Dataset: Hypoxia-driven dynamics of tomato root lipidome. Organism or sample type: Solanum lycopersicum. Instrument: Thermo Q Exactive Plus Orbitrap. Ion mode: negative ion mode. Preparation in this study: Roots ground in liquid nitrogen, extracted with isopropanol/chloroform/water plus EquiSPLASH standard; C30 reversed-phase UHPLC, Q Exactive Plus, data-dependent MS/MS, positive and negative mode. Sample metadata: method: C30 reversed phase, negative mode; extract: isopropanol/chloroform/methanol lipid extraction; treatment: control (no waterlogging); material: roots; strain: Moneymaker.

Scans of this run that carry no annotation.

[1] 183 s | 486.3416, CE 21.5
486.3422,100 / 289.2960,90 / 147.0553,71
338.2209,59 / 288.2928,30 / 337.2171,24
148.0588,22 / 165.9782,8 / 196.0374,7
54.0391,6 / 158.9741,4 / 163.0325,4

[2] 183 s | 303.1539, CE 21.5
303.1538,100 / 163.0325,83 / 275.1591,41
200.8584,26 / 162.0243,15 / 144.9220,12
199.8495,11 / 147.0550,10 / 115.9193,10
99.9244,8 / 116.9271,8 / 241.1706,4
100.9320,4 / 101.9400,3 / 145.9307,3

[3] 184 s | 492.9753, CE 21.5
163.0325,100 / 330.9499,11 / 165.9781,6

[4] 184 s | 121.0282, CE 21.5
121.0282,100 / 100.9240,3 / 55.0833,2

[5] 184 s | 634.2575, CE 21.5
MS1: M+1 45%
165.9781,100 / 163.0324,10

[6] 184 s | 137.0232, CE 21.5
93.0331,100 / 137.0232,86 / 70.8762,14
70.8850,4 / 112.0886,4 / 108.0202,4
127.9700,4

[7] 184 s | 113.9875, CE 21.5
97.9298,100 / 68.9943,93 / 69.9976,85
113.9877,16

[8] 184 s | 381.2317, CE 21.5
381.2330,100 / 163.0326,22 / 339.0742,16
70.0337,7 / 217.0443,2 / 353.2049,2
70.0296,1 / 162.0255,1 / 363.0746,1
74.8789,1 / 231.2152,1 / 52.0102,1
290.1114,1

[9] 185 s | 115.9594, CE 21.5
99.9243,100 / 69.2202,25 / 69.2159,12
115.9585,5

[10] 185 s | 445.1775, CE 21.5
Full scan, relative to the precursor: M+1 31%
112.9843,100 / 163.0325,26 / 68.9942,10
219.1646,7 / 400.1294,6 / 144.9220,4
100.9242,4 / 427.1869,4 / 54.9987,4
99.9236,4 / 395.2967,4 / 115.9191,4
155.0346,4 / 400.1853,3 / 74.0728,3

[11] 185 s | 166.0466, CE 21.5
134.0055,100 / 57.9744,77

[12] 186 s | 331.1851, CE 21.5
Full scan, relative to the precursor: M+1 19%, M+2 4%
331.1852,100 / 163.0326,51 / 303.1902,30
147.0553,7 / 162.0244,6 / 269.2033,2

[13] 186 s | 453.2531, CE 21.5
256.2363,100 / 255.2327,48 / 196.0375,10
70.8820,6 / 163.0328,5 / 197.0112,3

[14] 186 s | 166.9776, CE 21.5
166.9812,100 / 135.0095,1 / 57.9747,1

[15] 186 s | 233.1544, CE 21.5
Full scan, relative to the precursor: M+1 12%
233.1543,100 / 163.0327,1 / 188.9413,1
94.8961,1 / 83.0486,1 / 99.0067,1

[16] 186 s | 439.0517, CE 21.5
325.0589,100 / 112.9843,58 / 163.0327,20
68.9943,9 / 162.0251,4 / 144.9095,3

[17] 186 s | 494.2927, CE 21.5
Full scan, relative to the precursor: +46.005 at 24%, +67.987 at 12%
163.0325,100 / 164.0361,32 / 494.2899,16
165.9782,12 / 331.9524,4

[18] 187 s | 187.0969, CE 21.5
187.0969,100 / 125.0959,49 / 113.9253,12
99.9244,9 / 142.8967,7 / 158.8920,6
159.8941,6 / 143.8980,5 / 115.9191,5
116.9269,4 / 169.0868,4 / 59.0123,4
97.9299,4 / 126.0987,3 / 98.9377,3
181.9265,2

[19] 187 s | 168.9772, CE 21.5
168.9773,100 / 125.0959,22 / 125.0598,3
97.0645,1 / 75.9200,1

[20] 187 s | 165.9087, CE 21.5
134.0054,100 / 57.9744,74

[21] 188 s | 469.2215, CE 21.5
163.0325,100 / 112.9842,48 / 131.0602,12
337.2175,5 / 68.9943,5 / 162.0257,4
451.2452,4

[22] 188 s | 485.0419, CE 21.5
288.2927,100 / 196.0373,8 / 287.2863,6
53.9276,5

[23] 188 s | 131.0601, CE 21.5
131.0603,100 / 113.9249,83 / 99.9243,29
87.0438,9 / 98.9379,4 / 85.0644,3

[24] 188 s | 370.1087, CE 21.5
325.1117,100 / 99.9243,54 / 144.9220,34
115.9191,34 / 100.9324,21 / 325.1459,17
182.0682,13 / 147.9756,11 / 297.8694,11
128.8960,11

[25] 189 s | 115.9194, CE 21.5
115.9194,100 / 99.9243,11 / 71.0103,1
71.0144,1

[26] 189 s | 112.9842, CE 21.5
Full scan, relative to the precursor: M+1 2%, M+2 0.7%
68.9942,100 / 112.9842,10 / 69.6166,3

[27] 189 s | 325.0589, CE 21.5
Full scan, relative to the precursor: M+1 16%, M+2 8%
325.0588,100 / 162.0247,29 / 163.0325,14
69.0964,3 / 161.0166,1

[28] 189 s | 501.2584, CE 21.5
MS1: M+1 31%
163.0325,100 / 69.0331,3

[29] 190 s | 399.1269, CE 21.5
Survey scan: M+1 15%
399.1273,100 / 115.9194,3 / 381.1164,2
163.0330,2 / 100.9329,1 / 99.9248,1
381.1695,1 / 281.7879,1

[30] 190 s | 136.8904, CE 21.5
136.8906,100 / 93.0331,42 / 120.9768,1

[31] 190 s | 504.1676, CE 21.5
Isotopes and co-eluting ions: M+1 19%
504.1674,100 / 165.0283,9 / 150.0007,8
163.0323,7 / 56.0198,6 / 166.0318,3
164.0362,2 / 177.0913,2 / 314.0682,1
464.1738,1

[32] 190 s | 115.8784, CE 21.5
99.9243,100

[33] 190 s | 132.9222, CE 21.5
115.9194,100 / 132.9221,19 / 100.9322,11
116.9195,5

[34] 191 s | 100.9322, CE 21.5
100.9322,100 / 83.9290,1

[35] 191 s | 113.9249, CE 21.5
113.9249,100 / 68.9942,14 / 69.9976,12
97.9298,11 / 57.0330,1

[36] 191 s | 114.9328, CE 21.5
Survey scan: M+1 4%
99.9243,100 / 114.9328,96 / 97.9300,9
68.9943,7

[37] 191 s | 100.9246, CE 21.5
100.9246,100 / 83.9293,2

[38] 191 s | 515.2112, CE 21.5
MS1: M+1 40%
158.9743,100 / 163.0324,63 / 115.9194,54
289.2958,33 / 100.9322,20 / 290.3003,18
288.2923,12 / 159.1014,12 / 448.1098,12
75.9054,11 / 286.8765,11 / 116.1238,10

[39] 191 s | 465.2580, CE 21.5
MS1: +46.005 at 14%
163.0325,100 / 465.2589,3

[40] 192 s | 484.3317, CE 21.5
287.2863,100 / 484.3314,77 / 158.9742,14
288.2928,9 / 196.0371,9 / 115.9194,9
352.2003,7 / 112.9842,5 / 287.3186,4
163.0322,4

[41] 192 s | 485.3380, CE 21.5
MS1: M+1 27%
288.2926,100 / 485.3379,81 / 196.0373,8
53.9275,5

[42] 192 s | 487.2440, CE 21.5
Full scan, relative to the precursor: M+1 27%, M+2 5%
487.2425,100 / 290.2994,6 / 288.2924,3
323.1239,2 / 289.2966,2 / 311.1220,1
163.0328,1 / 112.9838,1 / 165.9776,1
158.9746,1 / 221.0390,1

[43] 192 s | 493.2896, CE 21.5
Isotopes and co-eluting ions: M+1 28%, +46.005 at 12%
163.0325,100 / 493.2901,11

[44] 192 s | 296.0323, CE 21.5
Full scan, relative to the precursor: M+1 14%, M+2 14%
296.0322,100 / 277.2174,2 / 278.2199,1
195.1382,1 / 200.8586,1 / 171.1029,1

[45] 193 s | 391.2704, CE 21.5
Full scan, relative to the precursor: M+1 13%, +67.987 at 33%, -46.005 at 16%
70.9819,100 / 255.2317,31 / 210.0915,22
330.0459,21

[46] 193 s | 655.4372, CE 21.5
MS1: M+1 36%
299.2017,100 / 355.2281,35 / 158.9744,9
112.9843,7 / 115.9194,6 / 340.2048,6
163.0322,5 / 165.9776,4

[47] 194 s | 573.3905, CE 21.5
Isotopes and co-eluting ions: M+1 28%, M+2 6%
513.3691,100 / 288.2927,32 / 57.0423,6

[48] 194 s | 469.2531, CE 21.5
469.2473,100 / 112.9843,53 / 163.0326,46
131.0599,6 / 68.9942,4 / 162.0248,2
451.2448,2 / 337.2173,2

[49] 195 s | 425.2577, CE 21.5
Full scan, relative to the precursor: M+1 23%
425.2586,100 / 261.9508,11 / 163.0326,5
262.9529,2 / 94.0290,1

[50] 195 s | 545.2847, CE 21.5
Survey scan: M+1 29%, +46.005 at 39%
163.0325,100 / 545.2824,16 / 499.2444,7

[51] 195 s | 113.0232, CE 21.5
68.9943,100
